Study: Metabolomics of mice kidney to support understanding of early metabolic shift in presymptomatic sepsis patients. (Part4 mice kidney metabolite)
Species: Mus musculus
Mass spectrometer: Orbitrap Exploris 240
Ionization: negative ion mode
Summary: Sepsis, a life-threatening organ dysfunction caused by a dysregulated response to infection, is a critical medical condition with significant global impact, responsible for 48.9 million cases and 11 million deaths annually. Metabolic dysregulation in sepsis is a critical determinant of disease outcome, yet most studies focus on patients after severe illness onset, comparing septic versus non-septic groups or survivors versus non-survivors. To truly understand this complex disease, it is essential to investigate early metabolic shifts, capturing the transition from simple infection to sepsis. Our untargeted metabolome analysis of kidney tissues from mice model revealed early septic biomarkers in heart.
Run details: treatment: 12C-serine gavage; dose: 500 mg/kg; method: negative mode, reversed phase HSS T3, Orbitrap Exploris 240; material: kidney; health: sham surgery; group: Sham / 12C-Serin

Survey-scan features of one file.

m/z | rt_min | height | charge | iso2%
111.082 | 7.02 | 7.5e4 | - | -
452.182 | 7.02 | 7.4e4 | - | -
189.077 | 7.02 | 6.5e4 | - | -
644.345 | 7.02 | 6.3e4 | - | -
403.199 | 7.02 | 5.9e4 | - | -
657.821 | 7.02 | 5.9e4 | - | -
427.160 | 7.02 | 5.8e4 | - | -
204.067 | 7.03 | 2.8e5 | - | -
503.180 | 7.03 | 1.5e5 | - | -
425.163 | 7.03 | 1.4e5 | - | -
261.134 | 7.03 | 1.1e5 | - | -
601.299 | 7.03 | 9.3e4 | - | -
595.346 | 7.03 | 8.5e4 | - | -
486.294 | 7.03 | 7.3e4 | - | -
600.286 | 7.03 | 6.2e4 | - | -
656.363 | 7.03 | 6.0e4 | - | -
629.364 | 7.03 | 5.9e4 | - | -
137.024 | 7.03 | 5.6e4 | - | -
660.808 | 7.04 | 2.6e5 | 2 | -
488.205 | 7.04 | 2.1e5 | - | -
439.293 | 7.04 | 1.3e5 | 1 | -
410.189 | 7.04 | 1.1e5 | - | -
437.207 | 7.04 | 7.4e4 | - | -
408.214 | 7.04 | 6.8e4 | - | -
559.242 | 7.04 | 6.7e4 | - | -
556.336 | 7.04 | 6.5e4 | - | -
241.054 | 7.04 | 6.0e4 | - | -
255.052 | 7.05 | 6.6e4 | - | -
225.008 | 7.05 | 5.8e4 | - | -
376.224 | 7.06 | 1.6e5 | - | -
217.108 | 7.06 | 1.5e5 | - | -
822.405 | 7.06 | 1.2e5 | - | -
443.215 | 7.06 | 1.0e5 | - | -
157.087 | 7.06 | 7.9e4 | - | -
812.376 | 7.06 | 6.8e4 | - | -
405.214 | 7.08 | 2.3e5 | 1 | -
901.416 | 7.08 | 1.3e5 | 2 | -
463.220 | 7.08 | 1.2e5 | - | -
353.033 | 7.08 | 8.7e4 | - | -
497.335 | 7.08 | 8.4e4 | - | -
285.080 | 7.08 | 8.0e4 | - | -
514.325 | 7.08 | 7.0e4 | - | -
392.183 | 7.08 | 6.6e4 | - | -
364.188 | 7.08 | 6.5e4 | - | -
531.207 | 7.08 | 6.1e4 | - | -
490.267 | 7.08 | 6.1e4 | - | -
441.308 | 7.09 | 2.3e5 | - | -
348.193 | 7.09 | 1.3e5 | - | -
470.299 | 7.09 | 8.4e4 | - | -
507.247 | 7.09 | 7.3e4 | 1 | -
584.292 | 7.09 | 7.3e4 | - | -
182.989 | 7.09 | 6.4e4 | - | -
835.377 | 7.09 | 5.5e4 | - | -
447.261 | 7.10 | 3.5e5 | 1 | -
144.046 | 7.10 | 3.2e5 | 1 | -
516.305 | 7.10 | 9.5e4 | - | -
754.408 | 7.10 | 9.3e4 | 2 | -
230.986 | 7.10 | 8.9e4 | - | -
255.087 | 7.10 | 8.7e4 | - | -
412.187 | 7.10 | 6.7e4 | - | -
656.399 | 7.10 | 6.0e4 | 1 | -
175.098 | 7.10 | 6.0e4 | - | -
417.214 | 7.10 | 5.8e4 | - | -
836.910 | 7.10 | 5.7e4 | - | -
406.199 | 7.10 | 5.5e4 | - | -
483.238 | 7.11 | 4.3e5 | 1 | 32
227.093 | 7.11 | 4.0e5 | 1 | -
261.134 | 7.11 | 3.9e5 | 1 | -
510.257 | 7.11 | 2.6e5 | 1 | -
378.203 | 7.11 | 1.8e5 | - | -
101.934 | 7.11 | 1.0e5 | - | -
506.245 | 7.11 | 9.4e4 | - | -
810.926 | 7.11 | 6.9e4 | 2 | -
927.481 | 7.11 | 5.7e4 | - | -
656.295 | 7.12 | 1.7e5 | 1 | -
578.280 | 7.12 | 1.7e5 | 1 | -
588.307 | 7.12 | 1.6e5 | 1 | -
542.303 | 7.12 | 1.3e5 | 1 | -
605.298 | 7.12 | 1.1e5 | - | -
627.355 | 7.12 | 8.8e4 | - | -
574.346 | 7.12 | 5.4e4 | - | -
621.327 | 7.13 | 1.3e5 | - | -
696.892 | 7.13 | 1.1e5 | 2 | -
477.272 | 7.13 | 5.6e4 | - | -
463.270 | 7.13 | 5.1e4 | - | -
551.309 | 7.14 | 3.4e5 | - | -
568.299 | 7.14 | 3.4e5 | 1 | -
564.286 | 7.14 | 1.8e5 | 1 | -
443.288 | 7.14 | 1.6e5 | - | -
843.902 | 7.14 | 1.4e5 | 2 | -
543.277 | 7.14 | 1.4e5 | - | -
473.298 | 7.14 | 7.3e4 | - | -
727.379 | 7.14 | 6.1e4 | - | -
253.145 | 7.14 | 5.7e4 | - | -
303.138 | 7.14 | 5.6e4 | - | -
753.913 | 7.14 | 5.6e4 | - | -
243.124 | 7.15 | 8.2e4 | - | -
352.978 | 7.15 | 5.9e4 | - | -
498.330 | 7.16 | 3.6e5 | 1 | -
486.207 | 7.16 | 1.5e5 | - | -
591.314 | 7.16 | 8.0e4 | - | -
391.244 | 7.16 | 5.4e4 | - | -
875.468 | 7.16 | 5.1e4 | 1 | -
216.124 | 7.18 | 2.6e5 | - | -
626.338 | 7.18 | 1.4e5 | - | -
558.352 | 7.18 | 1.4e5 | 1 | -
512.346 | 7.18 | 1.3e5 | - | -
470.248 | 7.18 | 1.0e5 | - | -
548.323 | 7.18 | 1.0e5 | - | -
343.140 | 7.18 | 7.0e4 | - | -
575.342 | 7.18 | 6.1e4 | - | -
832.427 | 7.19 | 3.5e5 | 2 | -
490.217 | 7.19 | 1.4e5 | - | -
195.103 | 7.19 | 1.1e5 | - | -
151.113 | 7.19 | 9.2e4 | - | -
415.256 | 7.19 | 7.9e4 | - | -
800.434 | 7.19 | 7.6e4 | - | -
529.249 | 7.19 | 6.3e4 | - | -
427.293 | 7.19 | 6.2e4 | - | -
610.320 | 7.19 | 6.2e4 | - | -
412.201 | 7.19 | 6.2e4 | - | -
451.233 | 7.19 | 5.8e4 | - | -
83.014 | 7.19 | 5.7e4 | - | -
388.245 | 7.20 | 1.2e5 | - | -
342.240 | 7.20 | 1.1e5 | - | -
459.283 | 7.20 | 8.7e4 | - | -
721.357 | 7.20 | 8.3e4 | - | -
527.270 | 7.20 | 7.8e4 | - | -
415.236 | 7.20 | 7.2e4 | - | -
822.473 | 7.20 | 6.5e4 | 1 | -
732.340 | 7.20 | 6.4e4 | - | -
789.344 | 7.20 | 5.9e4 | - | -
413.277 | 7.21 | 7.0e4 | - | -
335.111 | 7.22 | 1.4e5 | - | -
671.319 | 7.22 | 8.9e4 | 1 | -
635.341 | 7.23 | 1.8e5 | - | -
918.982 | 7.23 | 1.5e5 | 2 | -
895.978 | 7.23 | 1.5e5 | 2 | -
575.270 | 7.23 | 1.2e5 | 1 | -
507.283 | 7.23 | 1.1e5 | 1 | -
497.254 | 7.23 | 9.0e4 | - | -
461.277 | 7.23 | 7.0e4 | - | -
749.334 | 7.23 | 5.9e4 | - | -
719.373 | 7.23 | 5.7e4 | 1 | -
375.166 | 7.23 | 5.5e4 | - | -
211.098 | 7.24 | 3.6e5 | 1 | -
183.005 | 7.24 | 1.2e5 | - | -
167.108 | 7.24 | 9.3e4 | - | -
185.082 | 7.25 | 1.9e5 | 1 | -
684.395 | 7.25 | 1.7e5 | - | -
249.032 | 7.25 | 1.4e5 | - | -
935.488 | 7.25 | 1.3e5 | 1 | 22
557.331 | 7.25 | 8.7e4 | - | -
360.239 | 7.25 | 8.4e4 | - | -
925.458 | 7.25 | 5.5e4 | - | -
390.240 | 7.26 | 3.2e5 | 1 | -
243.124 | 7.26 | 9.5e4 | - | -
603.336 | 7.26 | 6.9e4 | - | -
889.417 | 7.26 | 6.4e4 | - | -
309.963 | 7.27 | 2.0e5 | - | -
925.989 | 7.27 | 1.1e5 | 1 | -
299.935 | 7.27 | 8.0e4 | - | -
241.039 | 7.29 | 2.9e5 | - | -
125.097 | 7.29 | 1.9e5 | - | -
459.283 | 7.29 | 1.3e5 | - | -
844.384 | 7.29 | 1.1e5 | 1 | -
209.079 | 7.29 | 1.1e5 | - | -
816.444 | 7.29 | 8.6e4 | 2 | -
527.270 | 7.29 | 8.4e4 | - | -
449.254 | 7.29 | 7.7e4 | - | -
287.022 | 7.29 | 6.6e4 | - | -
299.096 | 7.29 | 6.4e4 | - | -
332.020 | 7.29 | 5.5e4 | - | -
795.971 | 7.29 | 5.3e4 | 2 | -
186.114 | 7.30 | 2.0e5 | - | -
339.956 | 7.30 | 1.2e5 | - | -
224.027 | 7.30 | 1.2e5 | - | -
503.309 | 7.30 | 8.4e4 | - | -
225.025 | 7.30 | 7.9e4 | - | -
510.330 | 7.31 | 9.1e4 | - | -
424.224 | 7.32 | 6.5e4 | - | -
255.070 | 7.32 | 5.5e4 | - | -
503.251 | 7.33 | 3.9e5 | 1 | -
487.314 | 7.33 | 1.8e5 | - | -
555.302 | 7.33 | 1.2e5 | - | -
441.308 | 7.33 | 1.2e5 | - | -
477.285 | 7.33 | 1.0e5 | - | -
525.272 | 7.33 | 7.3e4 | - | -
348.051 | 7.33 | 7.2e4 | - | -
504.304 | 7.33 | 6.6e4 | - | -
271.166 | 7.33 | 6.4e4 | - | -
717.394 | 7.34 | 2.0e5 | 1 | -
402.261 | 7.34 | 1.2e5 | - | -
356.255 | 7.34 | 9.9e4 | - | -
734.409 | 7.35 | 1.5e5 | 1 | -
145.087 | 7.35 | 8.0e4 | - | -
214.145 | 7.36 | 2.3e5 | - | -
834.441 | 7.36 | 1.2e5 | - | -
303.145 | 7.36 | 6.7e4 | - | -
236.096 | 7.39 | 3.5e5 | - | -
